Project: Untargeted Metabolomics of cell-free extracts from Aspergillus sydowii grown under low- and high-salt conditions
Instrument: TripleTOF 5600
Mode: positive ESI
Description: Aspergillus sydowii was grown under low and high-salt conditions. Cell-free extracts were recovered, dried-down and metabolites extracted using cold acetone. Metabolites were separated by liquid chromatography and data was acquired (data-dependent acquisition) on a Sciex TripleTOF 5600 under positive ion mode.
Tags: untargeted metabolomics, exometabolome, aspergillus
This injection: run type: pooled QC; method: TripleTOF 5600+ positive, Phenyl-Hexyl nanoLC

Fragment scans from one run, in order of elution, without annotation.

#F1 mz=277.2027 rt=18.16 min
mz[95.053]=10
mz[117.072]=32
mz[121.099]=12
mz[139.073]=6
mz[171.139]=14
mz[188.983]=20
mz[217.141]=100
mz[219.152]=26
mz[231.185]=28
mz[235.172]=16
mz[236.063]=8
mz[249.184]=8
mz[259.127]=39
mz[259.207]=13

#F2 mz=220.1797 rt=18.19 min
mz[140.999]=3
mz[142.009]=1
mz[185.117]=2
mz[204.146]=2
mz[205.157]=30
mz[218.147]=8
mz[220.180]=100

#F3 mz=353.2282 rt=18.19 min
mz[307.209]=21
mz[335.209]=5
mz[335.232]=1
mz[353.228]=100

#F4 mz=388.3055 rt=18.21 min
mz[105.071]=29
mz[106.075]=17
mz[119.050]=1
mz[121.068]=4
mz[122.068]=2
mz[122.079]=1
mz[145.052]=2
mz[267.001]=3
mz[270.281]=15
mz[312.200]=2
mz[355.079]=2
mz[370.307]=1
mz[371.095]=1
mz[388.304]=100

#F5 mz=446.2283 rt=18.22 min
mz[60.059]=16
mz[147.068]=8
mz[325.998]=7
mz[341.020]=19
mz[342.020]=100
mz[429.204]=6
mz[430.080]=11
mz[430.106]=9
mz[446.226]=4

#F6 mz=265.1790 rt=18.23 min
mz[217.141]=100
mz[219.048]=38
mz[219.156]=92
mz[237.162]=4
mz[245.171]=26
mz[247.189]=23

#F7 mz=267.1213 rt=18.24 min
mz[121.070]=27
mz[147.065]=23
mz[195.101]=40
mz[207.105]=20
mz[219.152]=22
mz[221.129]=28
mz[221.158]=65
mz[225.109]=20
mz[231.112]=16
mz[231.181]=34
mz[249.105]=30
mz[249.127]=20
mz[249.149]=34
mz[249.183]=100

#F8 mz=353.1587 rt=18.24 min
mz[231.218]=3
mz[261.223]=4
mz[289.213]=2
mz[307.210]=49
mz[317.213]=4
mz[335.176]=3
mz[335.217]=10
mz[335.256]=2
mz[353.154]=100

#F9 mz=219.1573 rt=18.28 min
mz[77.040]=21
mz[91.054]=5
mz[119.085]=6
mz[141.000]=100
mz[163.075]=9
mz[164.084]=7
mz[173.014]=5
mz[177.090]=10
mz[177.999]=6
mz[191.143]=17
mz[201.129]=5
mz[203.144]=27
mz[215.130]=6
mz[217.140]=94

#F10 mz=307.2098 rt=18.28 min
mz[91.053]=5
mz[140.999]=5
mz[173.018]=4
mz[217.139]=81
mz[219.045]=51
mz[219.063]=9
mz[219.155]=100
mz[245.175]=18
mz[247.189]=20
mz[265.193]=14
mz[265.205]=22
mz[289.190]=8
mz[290.244]=5
mz[307.211]=58

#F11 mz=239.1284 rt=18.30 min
mz[57.072]=5
mz[123.045]=15
mz[137.059]=14
mz[161.131]=6
mz[165.055]=100
mz[175.149]=6
mz[183.064]=49
mz[185.134]=8
mz[193.043]=5
mz[203.146]=16
mz[221.088]=6
mz[221.103]=5
mz[221.153]=46
mz[239.130]=12

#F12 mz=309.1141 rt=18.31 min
mz[105.034]=21
mz[149.061]=62
mz[161.061]=57
mz[161.096]=100
mz[177.103]=12
mz[193.153]=11
mz[203.106]=54
mz[221.113]=18
mz[221.153]=25
mz[233.157]=11
mz[272.882]=19
mz[273.185]=54
mz[291.192]=30
mz[291.208]=17

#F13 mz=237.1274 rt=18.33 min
mz[105.033]=14
mz[179.106]=6
mz[217.141]=56
mz[219.155]=100
mz[237.128]=69

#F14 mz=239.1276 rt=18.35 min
mz[57.073]=4
mz[123.045]=7
mz[137.056]=9
mz[165.055]=100
mz[175.151]=5
mz[183.064]=56
mz[185.144]=5
mz[193.045]=8
mz[194.190]=5
mz[203.144]=12
mz[221.114]=9
mz[221.155]=37
mz[222.183]=14

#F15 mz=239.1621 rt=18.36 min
mz[123.045]=6
mz[137.061]=12
mz[161.131]=5
mz[165.055]=100
mz[175.152]=5
mz[183.067]=45
mz[185.132]=8
mz[193.044]=6
mz[194.190]=6
mz[203.142]=6
mz[221.115]=8
mz[221.153]=32
mz[222.186]=14
mz[239.162]=74

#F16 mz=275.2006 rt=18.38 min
mz[123.115]=2
mz[147.120]=6
mz[159.116]=7
mz[160.989]=2
mz[179.177]=3
mz[182.962]=3
mz[188.009]=5
mz[188.980]=4
mz[188.988]=2
mz[203.138]=3
mz[239.182]=4
mz[257.184]=15
mz[257.219]=8
mz[275.197]=100

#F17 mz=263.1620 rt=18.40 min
mz[113.062]=15
mz[121.029]=29
mz[139.041]=100
mz[174.982]=14
mz[175.143]=12
mz[207.109]=15
mz[212.855]=23
mz[215.188]=10
mz[217.142]=20
mz[231.149]=11
mz[245.050]=19
mz[245.150]=46
mz[245.189]=12
mz[245.238]=19

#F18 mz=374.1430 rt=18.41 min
mz[97.029]=7
mz[137.095]=10
mz[184.097]=13
mz[268.001]=8
mz[268.990]=7
mz[269.004]=9
mz[269.998]=37
mz[333.070]=20
mz[333.143]=12
mz[339.268]=10
mz[356.264]=14
mz[356.289]=12
mz[358.070]=100
mz[374.141]=9

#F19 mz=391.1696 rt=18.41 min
mz[79.056]=8
mz[97.027]=19
mz[115.044]=10
mz[119.085]=25
mz[128.032]=9
mz[137.097]=47
mz[149.023]=9
mz[153.091]=13
mz[184.098]=100
mz[337.249]=9
mz[355.259]=29
mz[355.281]=9
mz[373.279]=10
mz[391.174]=77

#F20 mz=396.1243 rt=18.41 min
mz[168.041]=5
mz[213.038]=56
mz[349.121]=82
mz[351.096]=3
mz[396.126]=100

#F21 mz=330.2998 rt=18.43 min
mz[135.116]=5
mz[149.139]=3
mz[161.134]=6
mz[227.159]=4
mz[241.193]=4
mz[259.196]=9
mz[259.212]=4
mz[270.281]=4
mz[277.217]=51
mz[294.218]=4
mz[295.226]=17
mz[312.217]=7
mz[313.230]=4
mz[330.303]=100

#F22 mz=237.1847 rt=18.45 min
mz[217.138]=86
mz[219.156]=100
mz[237.181]=34

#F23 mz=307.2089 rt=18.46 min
mz[149.077]=7
mz[217.140]=100
mz[219.047]=5
mz[219.158]=71
mz[245.157]=6
mz[245.175]=17
mz[247.178]=13
mz[247.196]=16
mz[263.144]=12
mz[265.201]=33
mz[271.206]=6
mz[289.191]=8
mz[307.211]=84

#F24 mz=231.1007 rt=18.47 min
mz[129.056]=3
mz[143.009]=7
mz[143.146]=5
mz[143.954]=31
mz[158.028]=17
mz[159.089]=5
mz[160.954]=5
mz[171.100]=9
mz[173.013]=14
mz[184.994]=11
mz[214.075]=6
mz[214.087]=20
mz[214.099]=10
mz[231.103]=100

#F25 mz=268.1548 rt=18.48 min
mz[177.052]=24
mz[206.082]=17
mz[215.080]=15
mz[220.137]=15
mz[222.157]=20
mz[222.179]=30
mz[222.190]=18
mz[223.102]=15
mz[224.100]=24
mz[227.103]=100
mz[233.137]=60
mz[250.150]=14
mz[250.186]=24
mz[268.157]=30

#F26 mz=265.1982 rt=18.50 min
mz[149.081]=7
mz[217.140]=100
mz[219.156]=98
mz[245.171]=23
mz[247.186]=25

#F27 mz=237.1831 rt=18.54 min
mz[217.141]=82
mz[219.157]=100
mz[237.183]=38

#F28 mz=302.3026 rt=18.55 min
mz[256.269]=10
mz[267.195]=12
mz[302.304]=100

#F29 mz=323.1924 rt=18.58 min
mz[136.120]=5
mz[164.105]=48
mz[192.098]=65
mz[249.196]=100
mz[287.207]=16
mz[295.205]=65
mz[323.193]=17

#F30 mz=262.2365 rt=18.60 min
mz[130.981]=8
mz[137.058]=11
mz[145.964]=6
mz[158.982]=6
mz[174.015]=14
mz[186.027]=9
mz[204.008]=14
mz[217.136]=7
mz[218.141]=8
mz[219.139]=100
mz[220.170]=8
mz[221.022]=7
mz[221.159]=74
mz[244.209]=6

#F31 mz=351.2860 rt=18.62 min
mz[133.097]=1
mz[223.100]=2
mz[241.198]=2
mz[263.076]=1
mz[270.287]=1
mz[298.994]=2
mz[315.175]=1
mz[315.206]=4
mz[330.309]=1
mz[333.207]=4
mz[333.240]=1
mz[351.285]=100

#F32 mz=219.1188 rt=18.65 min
mz[91.056]=5
mz[135.065]=5
mz[149.082]=5
mz[159.122]=4
mz[173.067]=6
mz[175.094]=12
mz[177.076]=7
mz[189.108]=6
mz[191.089]=87
mz[203.146]=14
mz[215.128]=5
mz[217.139]=100
mz[219.119]=54

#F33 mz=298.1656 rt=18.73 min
mz[99.045]=49
mz[133.062]=5
mz[134.066]=7
mz[209.111]=6
mz[253.161]=7
mz[263.231]=8
mz[266.023]=6
mz[280.228]=11
mz[281.133]=24
mz[281.169]=5
mz[282.053]=100

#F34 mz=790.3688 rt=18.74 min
mz[105.070]=51
mz[121.064]=19
mz[129.052]=4
mz[147.062]=11
mz[267.122]=28
mz[267.151]=4
mz[281.112]=5
mz[387.183]=100
mz[403.169]=12
mz[404.175]=9
mz[409.166]=7

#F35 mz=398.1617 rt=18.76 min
mz[121.063]=6
mz[136.037]=8
mz[145.050]=9
mz[158.050]=36
mz[193.161]=12
mz[195.138]=28
mz[213.042]=7
mz[218.079]=22
mz[237.154]=6
mz[306.094]=8
mz[351.154]=7
mz[357.189]=8
mz[381.193]=100
mz[398.167]=14

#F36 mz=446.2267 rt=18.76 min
mz[60.058]=34
mz[73.048]=6
mz[119.088]=10
mz[147.065]=13
mz[325.977]=5
mz[326.008]=4
mz[341.014]=27
mz[341.031]=5
mz[342.017]=100
mz[429.191]=9
mz[430.074]=8
mz[430.095]=24

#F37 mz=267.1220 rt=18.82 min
mz[69.036]=19
mz[93.069]=12
mz[99.045]=10
mz[105.072]=10
mz[111.048]=11
mz[121.066]=100
mz[129.059]=23
mz[147.065]=33
mz[219.145]=33
mz[221.094]=11
mz[221.153]=32
mz[249.105]=13
mz[249.153]=14
mz[249.185]=33

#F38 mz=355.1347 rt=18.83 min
mz[73.047]=3
mz[181.048]=3
mz[197.075]=4
mz[235.048]=3
mz[255.208]=3
mz[266.998]=38
mz[268.981]=3
mz[281.059]=3
mz[285.009]=4
mz[319.174]=3
mz[319.238]=9
mz[337.200]=4
mz[337.251]=24
mz[355.137]=100

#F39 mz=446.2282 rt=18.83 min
mz[60.058]=35
mz[147.064]=10
mz[207.032]=5
mz[325.991]=9
mz[341.021]=38
mz[342.021]=100
mz[430.086]=21
mz[430.114]=9

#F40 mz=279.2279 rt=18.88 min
mz[149.023]=100
mz[205.085]=11
mz[279.229]=15

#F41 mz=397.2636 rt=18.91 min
mz[149.060]=5
mz[219.178]=5
mz[267.123]=100
mz[285.134]=41
mz[323.186]=25
mz[341.193]=5

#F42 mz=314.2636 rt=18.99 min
mz[123.118]=7
mz[155.106]=7
mz[169.123]=22
mz[170.120]=14
mz[172.132]=14
mz[186.148]=21
mz[254.865]=12
mz[261.220]=11
mz[268.173]=8
mz[278.221]=23
mz[279.231]=89
mz[296.260]=100
mz[296.294]=17
mz[314.267]=6

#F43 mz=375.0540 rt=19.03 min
mz[256.241]=18
mz[268.990]=30
mz[270.992]=15
mz[281.101]=58
mz[281.123]=28
mz[285.039]=13
mz[291.193]=10
mz[291.214]=8
mz[302.178]=11
mz[357.287]=16
mz[359.068]=100
mz[359.093]=22
mz[366.207]=10
mz[373.180]=17

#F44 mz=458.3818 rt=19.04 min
mz[215.120]=5
mz[238.059]=1
mz[270.279]=12
mz[288.291]=1
mz[368.171]=1
mz[369.174]=1
mz[370.173]=2
mz[376.261]=15
mz[440.245]=2
mz[440.402]=1
mz[458.383]=100

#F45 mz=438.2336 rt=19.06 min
mz[376.258]=14
mz[378.268]=6
mz[420.223]=61
mz[438.233]=100

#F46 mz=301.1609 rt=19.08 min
mz[113.061]=83
mz[133.095]=17
mz[147.113]=16
mz[163.076]=68
mz[181.123]=100
mz[195.094]=20
mz[209.115]=17
mz[241.136]=38
mz[241.152]=48
mz[255.206]=34
mz[255.221]=44
mz[255.239]=19
mz[269.139]=50
mz[283.201]=31

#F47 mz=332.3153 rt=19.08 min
mz[243.214]=4
mz[261.223]=8
mz[279.234]=100
mz[297.244]=12
mz[332.318]=49

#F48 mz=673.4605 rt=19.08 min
mz[323.195]=51
mz[337.232]=7
mz[339.214]=13
mz[341.207]=74
mz[359.217]=87
mz[581.418]=8
mz[587.425]=11
mz[599.425]=22
mz[617.398]=7
mz[617.443]=45
mz[635.440]=15
mz[653.460]=100
mz[655.408]=8
mz[673.454]=14

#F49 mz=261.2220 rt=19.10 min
mz[91.059]=4
mz[135.124]=4
mz[145.101]=8
mz[147.115]=6
mz[159.114]=4
mz[163.153]=7
mz[217.143]=9
mz[218.143]=69
mz[219.155]=3
mz[220.161]=42
mz[243.215]=29
mz[261.222]=100

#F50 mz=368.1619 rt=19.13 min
mz[170.001]=5
mz[236.053]=6
mz[238.067]=100
mz[240.080]=5
mz[268.073]=17
mz[322.194]=5
mz[333.202]=5
mz[350.163]=15
mz[350.217]=7
mz[351.276]=7

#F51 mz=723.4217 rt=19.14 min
mz[337.235]=100
mz[409.174]=25

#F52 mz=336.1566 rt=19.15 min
mz[123.116]=3
mz[124.112]=7
mz[136.052]=43
mz[162.068]=2
mz[201.163]=3
mz[202.165]=8
mz[218.131]=2
mz[242.138]=12
mz[248.171]=3
mz[272.208]=3
mz[318.211]=3
mz[336.157]=100

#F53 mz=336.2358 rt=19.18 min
mz[123.116]=6
mz[124.112]=14
mz[136.052]=100
mz[162.067]=4
mz[201.166]=8
mz[202.167]=23
mz[218.129]=5
mz[242.138]=29
mz[248.170]=4
mz[272.208]=10
mz[318.213]=5
mz[336.233]=41

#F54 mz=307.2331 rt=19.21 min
mz[217.141]=100
mz[219.156]=91
mz[245.173]=18
mz[247.187]=22
mz[265.198]=49
mz[289.215]=11

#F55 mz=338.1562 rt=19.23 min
mz[123.119]=3
mz[136.060]=3
mz[138.050]=26
mz[138.128]=5
mz[164.062]=7
mz[242.137]=11
mz[261.187]=2
mz[292.247]=4
mz[302.218]=5
mz[303.187]=4
mz[303.206]=4
mz[303.323]=5
mz[321.233]=4
mz[338.152]=100

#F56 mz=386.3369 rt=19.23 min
mz[60.059]=100
mz[112.077]=15
mz[141.092]=11
mz[255.112]=14
mz[282.036]=9
mz[312.156]=13
mz[323.187]=6
mz[323.220]=19
mz[333.299]=10
mz[350.311]=10
mz[351.242]=44
mz[360.359]=14
mz[360.374]=10
mz[368.241]=14

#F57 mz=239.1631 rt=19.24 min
mz[151.038]=4
mz[165.013]=3
mz[183.104]=7
mz[193.044]=14
mz[193.113]=3
mz[197.076]=8
mz[203.180]=3
mz[211.049]=3
mz[219.140]=13
mz[221.109]=6
mz[221.129]=3
mz[221.152]=12
mz[221.184]=4
mz[239.161]=100

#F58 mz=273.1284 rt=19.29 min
mz[109.097]=2
mz[135.110]=1
mz[149.134]=3
mz[163.145]=5
mz[191.182]=2
mz[210.186]=1
mz[215.174]=4
mz[217.187]=6
mz[231.208]=1
mz[254.877]=7
mz[255.210]=25
mz[273.127]=100

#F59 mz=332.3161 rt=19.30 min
mz[243.215]=1
mz[261.222]=3
mz[279.231]=37
mz[284.294]=6
mz[297.243]=10
mz[332.315]=100

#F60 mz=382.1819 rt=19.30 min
mz[123.117]=4
mz[124.110]=11
mz[136.050]=3
mz[138.050]=48
mz[220.132]=2
mz[223.124]=3
mz[286.162]=5
mz[286.184]=5
mz[321.101]=4
mz[347.275]=3
mz[382.182]=100

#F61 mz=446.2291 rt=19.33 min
mz[60.057]=12
mz[73.049]=5
mz[207.031]=5
mz[325.973]=4
mz[341.015]=26
mz[341.043]=7
mz[342.018]=100
mz[356.075]=7
mz[430.077]=13
mz[430.100]=10

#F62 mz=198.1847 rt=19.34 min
mz[156.083]=5
mz[156.981]=4
mz[157.036]=15
mz[180.149]=3
mz[198.185]=100

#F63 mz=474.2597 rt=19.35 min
mz[60.058]=100
mz[88.073]=6
mz[414.289]=5
mz[474.257]=30

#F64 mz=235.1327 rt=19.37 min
mz[77.025]=20
mz[131.070]=14
mz[133.064]=17
mz[135.083]=15
mz[151.056]=12
mz[165.073]=10
mz[175.146]=18
mz[177.161]=17
mz[179.102]=11
mz[179.112]=10
mz[189.017]=9
mz[189.989]=13
mz[217.114]=16
mz[217.196]=100

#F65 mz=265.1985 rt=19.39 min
mz[91.055]=4
mz[217.141]=100
mz[219.156]=75
mz[245.172]=25
mz[247.186]=15
mz[265.195]=20

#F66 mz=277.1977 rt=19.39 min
mz[91.055]=7
mz[117.072]=31
mz[188.982]=5
mz[217.142]=100
mz[219.152]=70
mz[221.115]=6
mz[221.148]=6
mz[235.166]=6
mz[259.177]=12
mz[259.218]=9

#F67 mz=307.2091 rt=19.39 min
mz[217.140]=100
mz[219.157]=97
mz[231.160]=5
mz[245.173]=27
mz[247.189]=12
mz[265.197]=53
mz[289.177]=11
mz[291.186]=9
mz[307.207]=90

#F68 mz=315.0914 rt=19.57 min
mz[133.064]=13
mz[203.043]=7
mz[207.033]=60
mz[209.149]=6
mz[209.169]=7
mz[223.063]=100
mz[225.046]=13
mz[259.104]=11
mz[259.129]=8
mz[274.122]=8
mz[279.232]=23
mz[281.042]=46
mz[297.085]=16
mz[297.188]=11

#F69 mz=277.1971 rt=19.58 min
mz[75.028]=10
mz[91.056]=6
mz[117.075]=29
mz[217.139]=100
mz[219.155]=52
mz[231.175]=4
mz[259.221]=5

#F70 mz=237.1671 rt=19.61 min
mz[217.142]=78
mz[219.157]=100

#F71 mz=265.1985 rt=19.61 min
mz[91.055]=4
mz[217.142]=100
mz[219.157]=95
mz[237.167]=5
mz[245.172]=28
mz[247.185]=21
mz[265.198]=23

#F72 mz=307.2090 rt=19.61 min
mz[217.142]=93
mz[219.156]=100
mz[231.161]=4
mz[237.171]=4
mz[245.170]=19
mz[247.187]=22
mz[265.198]=54
mz[291.178]=7
mz[307.209]=94

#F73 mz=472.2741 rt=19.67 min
mz[120.056]=32
mz[146.074]=4
mz[202.134]=18
mz[215.084]=1
mz[235.132]=2
mz[340.217]=4
mz[472.274]=100

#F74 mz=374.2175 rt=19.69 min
mz[73.048]=7
mz[124.111]=9
mz[160.097]=22
mz[256.159]=15
mz[268.004]=12
mz[268.998]=21
mz[269.998]=35
mz[288.178]=24
mz[320.243]=9
mz[338.253]=17
mz[356.266]=70
mz[356.291]=10
mz[358.068]=100
mz[374.220]=83

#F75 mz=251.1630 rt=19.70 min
mz[75.027]=4
mz[121.026]=2
mz[129.073]=2
mz[139.040]=11
mz[149.024]=3
mz[177.058]=1
mz[195.102]=15
mz[215.121]=1
mz[217.130]=1
mz[223.150]=7
mz[233.136]=29
mz[251.164]=100

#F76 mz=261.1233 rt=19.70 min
mz[132.083]=5
mz[159.121]=6
mz[203.187]=6
mz[215.135]=8
mz[217.141]=23
mz[218.142]=100
mz[219.163]=7
mz[220.156]=88
mz[243.135]=19
mz[261.124]=14

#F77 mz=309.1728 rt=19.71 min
mz[165.091]=16
mz[193.162]=12
mz[217.142]=16
mz[218.143]=18
mz[219.140]=75
mz[221.155]=100
mz[247.173]=16
mz[249.193]=19
mz[251.165]=54
mz[254.869]=17
mz[267.203]=40
mz[272.879]=29
mz[273.186]=30
mz[291.196]=95

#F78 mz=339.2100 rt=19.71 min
mz[195.104]=2
mz[239.118]=1
mz[251.165]=19
mz[277.173]=3
mz[281.151]=1
mz[283.143]=8
mz[293.182]=2
mz[295.179]=1
mz[303.234]=3
mz[321.172]=3
mz[321.218]=1
mz[321.253]=3
mz[331.718]=1
mz[339.210]=100

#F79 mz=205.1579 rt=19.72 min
mz[95.088]=4
mz[107.089]=4
mz[131.092]=3
mz[145.101]=6
mz[147.115]=6
mz[149.025]=8
mz[149.037]=4
mz[161.135]=24
mz[187.112]=6
mz[187.150]=80
mz[205.162]=100

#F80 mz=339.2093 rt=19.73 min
mz[195.097]=3
mz[235.150]=2
mz[239.118]=3
mz[251.164]=13
mz[277.171]=4
mz[283.131]=1
mz[283.146]=5
mz[293.164]=3
mz[293.219]=1
mz[295.181]=1
mz[303.239]=3
mz[321.205]=4
mz[321.259]=2
mz[339.208]=100

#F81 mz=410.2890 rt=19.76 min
mz[82.065]=1
mz[100.077]=2
mz[123.118]=1
mz[138.132]=3
mz[142.121]=3
mz[156.138]=23
mz[270.171]=5
mz[310.197]=11
mz[357.273]=16
mz[375.267]=2
mz[375.288]=1
mz[375.306]=2
mz[410.286]=100

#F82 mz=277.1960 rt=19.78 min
mz[75.025]=8
mz[93.036]=4
mz[117.072]=28
mz[188.987]=7
mz[204.106]=4
mz[217.139]=100
mz[219.155]=38
mz[235.176]=5
mz[237.175]=11

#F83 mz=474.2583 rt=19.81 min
mz[60.058]=100
mz[133.059]=5
mz[133.089]=12
mz[145.050]=4
mz[159.071]=9
mz[414.246]=7
mz[456.284]=8
mz[474.262]=11

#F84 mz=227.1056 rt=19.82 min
mz[121.100]=11
mz[123.083]=8
mz[135.079]=10
mz[135.118]=22
mz[149.131]=14
mz[151.110]=8
mz[153.129]=21
mz[160.043]=11
mz[165.171]=11
mz[177.127]=18
mz[191.193]=8
mz[209.153]=60
mz[209.192]=24
mz[227.106]=100

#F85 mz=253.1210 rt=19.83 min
mz[141.055]=10
mz[179.106]=6
mz[197.117]=100
mz[217.193]=6
mz[235.112]=11
mz[235.204]=6
mz[253.124]=22

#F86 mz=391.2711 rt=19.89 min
mz[55.020]=8
mz[87.082]=11
mz[113.059]=100
mz[117.092]=12
mz[141.095]=9
mz[145.119]=14
mz[149.024]=37
mz[167.035]=15
mz[203.161]=11
mz[261.218]=24
mz[345.220]=7
mz[355.272]=8
mz[373.224]=8
mz[375.269]=8

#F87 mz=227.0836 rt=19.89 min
mz[110.977]=8
mz[135.082]=66
mz[135.123]=21
mz[138.038]=10
mz[140.988]=22
mz[151.117]=12
mz[153.129]=12
mz[154.997]=10
mz[160.048]=100
mz[167.001]=17
mz[177.123]=13
mz[209.155]=42
mz[209.185]=24
mz[227.085]=67

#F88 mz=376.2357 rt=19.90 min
mz[55.022]=7
mz[113.061]=100
mz[135.078]=8
mz[169.152]=5
mz[171.101]=6
mz[175.032]=6
mz[323.007]=10
mz[323.020]=24
mz[358.245]=7

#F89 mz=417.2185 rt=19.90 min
mz[119.085]=100
mz[120.089]=52
mz[121.092]=16
mz[135.080]=5
mz[136.088]=9
mz[417.213]=16

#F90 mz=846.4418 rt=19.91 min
mz[119.086]=58
mz[135.080]=18
mz[281.137]=20
mz[415.210]=100

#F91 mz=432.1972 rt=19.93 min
mz[119.086]=100
mz[135.080]=42
mz[147.065]=5
mz[281.138]=19
mz[415.212]=50
